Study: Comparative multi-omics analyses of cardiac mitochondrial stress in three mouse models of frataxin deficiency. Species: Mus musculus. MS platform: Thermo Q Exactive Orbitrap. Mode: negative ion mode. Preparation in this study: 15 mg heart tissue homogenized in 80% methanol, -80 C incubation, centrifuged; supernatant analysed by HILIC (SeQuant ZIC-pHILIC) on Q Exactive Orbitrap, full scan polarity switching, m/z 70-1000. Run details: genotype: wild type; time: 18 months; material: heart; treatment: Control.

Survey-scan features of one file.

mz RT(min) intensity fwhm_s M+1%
518.285 8.79 2.7e4 7 -
201.088 8.81 2.5e5 11 11
182.013 8.81 1.2e5 10 18
124.999 8.81 9.8e4 39 -
130.015 8.81 7.8e4 20 -
184.062 8.81 5.5e4 12 -
132.067 8.81 5.3e4 12 -
281.108 8.83 1.2e5 6 -
263.097 8.83 8.9e4 6 -
544.346 8.83 5.8e4 5 -
119.039 8.83 3.6e4 84 -
238.093 8.83 3.4e4 10 -
345.094 8.83 2.7e4 12 -
179.056 8.85 2.1e5 10 -
94.981 8.85 1.4e5 12 -
198.090 8.85 1.1e5 6 -
208.119 8.85 8.7e4 6 -
236.077 8.85 4.2e4 10 -
225.109 8.85 3.3e4 5 -
343.187 8.87 3.4e5 6 14
237.098 8.87 2.1e5 12 10
156.991 8.87 1.9e5 105 -
341.172 8.87 1.4e5 12 18
89.047 8.87 8.3e4 36 -
147.049 8.87 5.6e4 16 -
354.083 8.87 5.2e4 10 -
248.035 8.89 9.0e4 26 -
423.175 8.89 7.9e4 9 -
155.083 8.89 5.9e4 11 -
319.143 8.89 4.9e4 5 -
360.130 8.89 4.6e4 6 -
327.130 8.89 3.6e4 12 -
163.040 8.89 3.5e4 62 -
215.033 8.91 2.5e5 16 8
213.054 8.91 5.7e4 10 -
375.105 8.91 4.4e4 12 -
338.073 8.91 3.5e4 18 -
242.052 8.93 8.6e4 9 -
383.122 8.93 7.9e4 7 -
284.051 8.93 5.0e4 9 -
344.073 8.95 9.4e4 10 -
253.031 8.95 7.5e4 16 -
265.044 8.95 6.9e4 9 -
238.025 8.95 6.6e4 8 -
272.054 8.95 6.0e4 10 -
246.057 8.95 5.4e4 48 -
150.001 8.95 5.3e4 35 -
322.078 8.95 5.1e4 10 -
299.073 8.95 4.7e4 9 -
391.155 8.95 3.6e4 9 -
404.081 8.95 3.2e4 8 -
146.966 8.98 3.3e5 13 -
228.993 8.98 3.3e5 49 8
138.023 8.98 9.4e4 13 -
119.947 8.98 4.3e4 40 -
366.054 8.98 2.6e4 9 -
201.113 8.98 2.6e4 26 -
228.000 9.00 8.2e4 49 -
176.002 9.00 3.9e4 16 -
119.031 9.00 3.3e4 36 -
258.984 9.00 2.5e4 40 -
159.077 9.02 1.6e5 16 -
365.032 9.02 1.2e5 43 19
261.066 9.02 3.6e4 15 -
166.015 9.02 3.0e4 69 -
285.026 9.02 3.0e4 48 -
241.081 9.02 2.9e4 8 -
272.098 9.02 2.9e4 78 -
284.030 9.04 3.3e4 48 -
124.985 9.04 2.8e4 11 -
126.905 9.06 1.9e5 14 -
89.002 9.06 7.6e4 24 -
124.999 9.06 6.1e4 5 -
415.220 9.06 3.3e4 29 -
124.986 9.08 5.1e4 10 -
185.022 9.08 2.9e4 9 -
360.105 9.08 2.8e4 9 -
209.969 9.10 2.2e5 10 -
226.037 9.10 9.1e4 11 -
332.084 9.10 9.0e4 10 -
253.056 9.10 8.8e4 11 -
299.008 9.10 4.6e4 19 -
208.070 9.10 3.4e4 9 -
474.096 9.10 2.7e4 9 -
118.005 9.10 2.4e4 94 -
317.018 9.12 1.9e5 10 -
316.058 9.12 9.5e4 9 -
272.972 9.12 8.1e4 8 -
359.145 9.12 7.2e4 9 -
310.090 9.12 6.6e4 10 -
182.950 9.12 6.0e4 11 -
392.093 9.12 5.1e4 11 -
342.043 9.12 4.8e4 11 -
263.035 9.12 3.5e4 10 -
228.034 9.12 3.3e4 10 -
169.075 9.12 3.1e4 8 -
315.039 9.12 2.8e4 5 -
336.079 9.12 2.5e4 9 -
298.957 9.14 1.8e5 11 -
206.994 9.14 1.2e5 11 15
125.991 9.14 7.9e4 11 -
79.957 9.14 5.2e4 13 -
141.011 9.14 3.4e4 56 -
109.000 9.17 3.4e4 121 -
414.087 9.17 3.1e4 9 -
376.934 9.17 3.1e4 11 -
167.035 9.19 1.2e5 16 -
283.036 9.19 5.8e4 10 -
326.122 9.19 3.7e4 9 -
348.104 9.19 3.1e4 10 -
158.046 9.21 8.3e4 18 -
442.078 9.21 4.2e4 10 -
307.071 9.21 3.8e4 12 -
155.046 9.23 2.2e5 18 -
255.096 9.23 9.6e4 10 -
145.062 9.23 7.4e4 13 -
149.987 9.23 6.9e4 63 -
199.038 9.25 1.1e5 9 -
417.571 9.25 7.7e4 22 35
231.052 9.25 3.1e4 12 -
331.137 9.25 3.0e4 8 -
108.997 9.27 7.7e4 13 -
89.002 9.27 4.8e4 44 -
195.010 9.27 4.4e4 11 -
201.125 9.27 3.6e4 11 -
216.992 9.27 3.5e4 15 -
114.031 9.30 1.9e5 12 -
220.032 9.30 8.5e4 15 -
200.990 9.30 5.9e4 13 -
403.046 9.30 5.5e4 13 -
97.004 9.30 5.4e4 15 -
296.998 9.30 3.7e4 15 -
216.099 9.30 3.3e4 12 -
321.043 9.32 1.6e5 15 -
193.013 9.32 1.2e5 13 -
214.996 9.32 1.1e5 13 -
337.063 9.32 6.5e4 11 -
158.034 9.32 6.5e4 13 -
381.052 9.32 5.4e4 13 -
242.014 9.32 5.2e4 13 -
140.010 9.32 4.8e4 15 -
419.065 9.32 4.1e4 11 -
368.125 9.32 4.1e4 13 -
299.048 9.32 3.2e4 12 -
343.025 9.32 2.8e4 13 -
463.055 9.32 2.8e4 12 -
315.081 9.32 2.7e4 9 -
218.052 9.34 6.8e4 15 -
261.022 9.34 3.0e4 12 -
283.104 9.34 2.5e4 11 -
319.080 9.34 2.4e4 8 -
219.045 9.36 3.2e5 15 5
174.955 9.36 4.4e4 30 -
285.045 9.36 2.9e4 15 -
171.066 9.39 2.3e5 13 9
241.093 9.39 8.5e4 12 -
168.034 9.39 6.1e4 11 -
173.057 9.39 5.6e4 13 -
280.069 9.39 3.0e4 11 -
244.067 9.41 2.5e5 13 7
127.076 9.41 2.5e4 53 -
383.114 9.43 9.4e4 12 -
205.083 9.43 7.0e4 11 -
150.001 9.43 5.4e4 36 -
245.043 9.43 3.9e4 17 -
204.971 9.43 3.3e4 40 -
89.027 9.45 1.0e5 21 -
175.072 9.45 1.0e5 12 -
232.979 9.47 1.3e5 30 -
272.883 9.47 1.0e5 16 -
246.981 9.47 6.3e4 43 -
117.929 9.47 5.3e4 24 -
447.035 9.47 4.8e4 42 -
420.145 9.47 3.5e4 28 -
129.970 9.47 2.9e4 91 -
230.010 9.47 2.8e4 9 -
235.954 9.50 2.4e5 30 -
195.906 9.50 1.1e5 20 -
263.012 9.50 5.3e4 43 -
263.032 9.50 5.2e4 13 -
192.911 9.50 3.5e4 17 -
266.007 9.50 3.1e4 11 -
338.110 9.50 2.9e4 11 -
236.953 9.50 2.7e4 24 -
434.108 9.50 2.6e4 39 -
328.984 9.50 2.6e4 39 -
254.961 9.50 2.4e4 13 -
305.023 9.52 1.1e5 28 -
352.105 9.52 9.3e4 47 -
286.912 9.52 6.8e4 25 -
313.931 9.52 6.8e4 21 -
118.970 9.52 6.5e4 46 -
154.947 9.52 4.9e4 30 -
387.026 9.52 4.7e4 22 -
164.039 9.54 2.2e5 12 -
223.020 9.54 2.0e5 48 8
196.029 9.54 7.2e4 18 -
173.957 9.54 6.7e4 28 -
232.925 9.54 6.3e4 25 -
209.934 9.54 5.2e4 29 -
